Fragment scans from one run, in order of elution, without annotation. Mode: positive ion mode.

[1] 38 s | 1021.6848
354.817:251 630.668:238 838.554:286 841.692:384 943.815:245 943.985:999 944.946:286 944.991:259 945.050:342 1015.776:217

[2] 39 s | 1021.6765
293.349:475 541.322:225 745.301:341 823.647:201 913.905:183 943.986:999 945.006:463 946.011:286 1002.921:201 1007.913:292

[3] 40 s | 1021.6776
647.694:264 695.122:217 719.806:282 792.727:241 796.761:259 943.970:999 943.982:288 944.973:435 945.014:294 945.995:235

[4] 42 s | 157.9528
97.963:446 106.962:611 106.997:504 112.136:49 116.006:999 152.951:271

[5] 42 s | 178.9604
97.933:371 97.996:363 101.003:999 101.892:99 102.000:206 119.917:355

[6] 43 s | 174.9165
97.998:670 101.116:421 106.995:670 113.057:697 115.999:539 116.013:802 116.973:618 119.943:171 138.950:999 158.975:723

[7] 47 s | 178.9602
100.084:311 100.934:420 101.005:999 101.132:118 117.005:411 122.946:269 134.943:277 150.976:201

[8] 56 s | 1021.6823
135.001:388 158.960:268 266.021:336 347.177:283 530.014:283 601.026:291 772.578:306 797.498:246 822.061:261 944.002:999

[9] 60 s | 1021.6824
130.998:201 437.143:174 586.409:137 780.525:132 872.773:259 913.321:148 943.741:137 943.981:999 944.157:169 945.025:190

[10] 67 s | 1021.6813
189.837:254 235.096:372 433.174:271 524.771:432 549.858:229 680.954:356 681.765:271 708.001:254 943.993:999 944.060:245

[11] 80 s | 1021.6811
460.086:340 555.829:310 592.682:388 599.446:388 703.687:359 853.641:310 903.886:718 943.987:999 944.971:369 945.022:369

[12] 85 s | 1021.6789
100.112:361 547.629:333 724.572:314 781.683:416 836.815:453 854.100:389 889.694:296 943.991:999 945.004:675 946.777:324

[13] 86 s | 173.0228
97.482:460 116.442:113 123.215:261 138.947:321 138.963:417 156.959:999

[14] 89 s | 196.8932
120.028:404 138.950:999 138.968:468 149.938:351 156.969:425 174.975:436 176.121:53 179.914:372 193.053:255

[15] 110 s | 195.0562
136.995:688 140.972:843 147.040:999

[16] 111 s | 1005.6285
135.001:308 607.131:319 686.899:404 744.797:531 750.724:255 852.717:457 943.976:999 945.001:319 949.640:308 971.625:234

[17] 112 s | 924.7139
256.955:46 321.930:50 565.966:47 677.974:98 678.977:42 789.981:153 790.995:47 808.006:55 922.008:999 923.009:220

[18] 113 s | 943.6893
294.080:661 451.981:553 493.877:476 557.783:507 637.796:599 657.932:599 711.798:553 738.888:492 752.513:999 941.286:861

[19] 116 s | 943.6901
325.898:543 526.337:717 588.750:652 628.666:869 676.361:999 681.989:825 762.730:782 773.625:912 868.458:999 913.690:652

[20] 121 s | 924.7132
175.988:36 321.925:41 545.957:37 565.958:80 677.974:84 678.956:32 789.991:178 790.998:46 922.010:999 923.008:300

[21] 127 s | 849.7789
153.987:314 409.820:297 523.824:256 557.830:322 612.744:264 667.940:272 686.690:330 731.893:264 808.023:999 809.012:396

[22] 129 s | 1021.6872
107.967:273 171.096:300 273.171:200 628.776:240 730.683:246 867.040:260 943.989:999 944.985:220 953.637:206 962.045:193

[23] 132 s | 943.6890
377.351:890 444.028:999 514.731:581 566.972:563 579.826:599 599.802:527 615.778:599 757.775:854 902.983:636 922.023:581

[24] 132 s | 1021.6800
119.958:155 618.834:155 627.838:183 759.172:200 765.624:155 887.927:144 943.614:161 943.981:999 944.022:483 944.992:150

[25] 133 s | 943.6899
101.902:100 232.294:100 373.010:600 432.876:759 435.082:679 541.851:360 541.888:280 629.330:999 789.980:320 867.403:560

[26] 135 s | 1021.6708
219.065:382 526.748:264 562.909:323 679.984:362 844.658:284 850.649:333 876.936:421 943.988:999 945.002:313 1011.956:392

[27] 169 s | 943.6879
107.967:593 437.202:999 490.848:491 614.086:288 753.628:559 793.447:813 849.652:356 940.042:288

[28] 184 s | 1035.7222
156.130:592 396.838:310 579.883:349 629.000:388 675.678:378 737.904:310 842.559:330 910.967:417 921.987:330 943.986:999

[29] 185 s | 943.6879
134.994:754 286.248:734 297.259:999 469.151:673 491.840:754 637.424:714 675.440:775 691.120:693 801.348:673 835.422:958

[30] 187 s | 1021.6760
101.004:999 295.115:906 367.286:627 470.817:767 596.259:743 704.152:813 739.451:697 894.034:790 944.019:999 1019.905:697

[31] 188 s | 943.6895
136.067:999 302.882:659 440.805:595 495.901:829 601.998:595 792.897:829 798.213:787 865.253:765 878.759:574 922.005:595

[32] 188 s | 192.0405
97.878:471 107.073:896 110.091:482 134.062:528 140.993:436 150.075:482 150.097:999 174.088:413 176.054:563 181.080:436

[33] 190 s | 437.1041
137.062:691 164.925:384 187.039:903 220.904:999 223.920:576 245.879:903 278.208:826 280.936:634 313.380:596 355.917:576

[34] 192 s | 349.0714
154.931:760 172.973:456 174.050:999 196.096:781 201.010:803 214.943:195 225.964:109 303.028:738 308.775:239

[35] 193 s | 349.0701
129.076:558 158.956:617 175.052:999 222.917:411 234.084:206 238.904:411 239.095:514 328.656:470

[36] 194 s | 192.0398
106.066:547 107.073:836 108.081:403 109.086:346 121.025:519 122.067:432 134.059:999 135.068:355 150.090:355 159.908:432

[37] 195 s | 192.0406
106.065:519 107.074:376 109.088:352 124.958:352 134.058:999 148.075:392 149.094:543 150.090:647 162.065:416 164.074:384

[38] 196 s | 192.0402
95.925:335 106.065:810 107.074:907 108.080:889 109.074:262 134.058:999 148.078:341 148.959:335 150.087:780 164.066:341

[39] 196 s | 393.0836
134.941:584 177.897:646 207.982:569 220.963:707 236.025:784 253.097:923 263.105:584 264.058:646 267.019:999 357.030:599

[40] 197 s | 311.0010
111.062:288 112.993:413 143.021:298 146.025:999 148.027:451 162.093:471 174.902:355 177.062:307 205.071:336 234.947:336

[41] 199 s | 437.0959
123.883:754 134.980:734 135.087:734 158.986:815 271.939:856 284.961:836 305.858:775 332.829:775 338.013:999 350.043:713

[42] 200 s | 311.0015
103.956:488 146.025:999 147.023:522 159.059:477 161.018:366 208.908:433 224.063:377 236.009:455 238.892:366 276.941:522

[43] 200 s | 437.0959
114.989:881 244.097:881 264.906:843 292.887:999 307.147:725 332.855:862 333.938:823 394.859:980 412.205:999 434.530:881

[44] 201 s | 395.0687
213.084:906 229.068:869 240.072:832 244.103:999 279.121:906 281.096:925 290.117:869 294.100:906 295.108:943 326.149:925

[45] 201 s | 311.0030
120.046:266 134.015:197 144.032:255 146.024:999 148.068:298 159.056:202 168.079:197 177.067:308 206.064:213 251.867:324

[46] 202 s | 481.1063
133.100:769 185.115:653 216.059:788 242.065:673 257.993:922 274.736:865 292.866:653 307.248:769 328.851:999 335.179:653

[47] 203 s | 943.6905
264.106:705 394.954:744 444.951:823 452.905:823 490.870:940 507.491:960 574.976:999 613.814:705 706.716:823 921.365:725

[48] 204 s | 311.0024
105.034:462 112.900:215 131.085:347 133.100:149 146.024:999 156.897:330 163.080:231 177.062:363 180.901:281 224.070:347

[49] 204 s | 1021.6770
295.122:356 429.257:336 495.949:346 552.891:475 580.061:336 654.664:386 750.954:356 908.404:336 908.998:435 944.008:999

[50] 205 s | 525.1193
176.919:999 222.015:599 268.931:584 268.993:691 341.998:661 350.851:630 379.194:584 380.893:830 395.219:645 454.978:799

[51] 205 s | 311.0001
108.076:147 120.048:170 132.053:162 135.040:166 145.860:158 146.023:999 190.065:158 223.012:140 272.961:151 279.128:166

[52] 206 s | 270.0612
108.093:255 147.966:245 172.003:299 174.986:245 179.087:999 183.089:255 196.089:323 207.081:348 210.103:245 211.117:392

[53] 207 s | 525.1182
226.959:557 297.967:749 311.137:807 314.858:749 320.926:692 322.926:711 330.962:807 402.189:999 409.954:672 485.036:807

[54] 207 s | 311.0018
120.048:205 141.066:209 146.025:999 147.021:178 147.998:197 153.064:182 159.051:174 184.966:186 206.052:178 224.069:190

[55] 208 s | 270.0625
131.019:433 157.946:433 179.085:577 180.091:444 182.100:888 194.989:455 196.087:999 210.100:444 238.127:588 245.171:544

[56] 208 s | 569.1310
153.937:754 284.020:999 326.825:639 328.136:721 351.963:884 352.875:917 459.041:705 532.597:770 560.494:655 567.304:868

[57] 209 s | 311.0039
120.041:251 146.025:999 147.031:362 162.049:276 168.048:288 168.079:264 190.993:257 196.080:245 243.905:306 252.063:264

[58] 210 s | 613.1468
251.277:999 296.995:708 320.862:853 358.916:791 372.918:749 432.446:853 447.668:957 460.706:770 527.177:832 528.975:916

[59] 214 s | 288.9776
97.027:599 107.048:463 119.060:579 121.027:925 141.079:526 149.024:631 150.029:452 153.020:999 209.057:558 215.065:463

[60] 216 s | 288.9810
107.050:546 123.118:422 128.065:494 141.076:536 149.019:865 153.019:999 163.036:402 187.075:412 215.065:422 273.059:453

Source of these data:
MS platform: maXis
Preparation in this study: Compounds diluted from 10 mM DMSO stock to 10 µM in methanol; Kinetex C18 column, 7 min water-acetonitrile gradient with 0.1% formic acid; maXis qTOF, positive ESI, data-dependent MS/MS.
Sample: material: natural product library compound MLS000563519; run type: standard; method: Bruker maXis qTOF, positive ESI, C18 reversed phase LC-MS/MS
Project: NIH Natural Products Library
Repository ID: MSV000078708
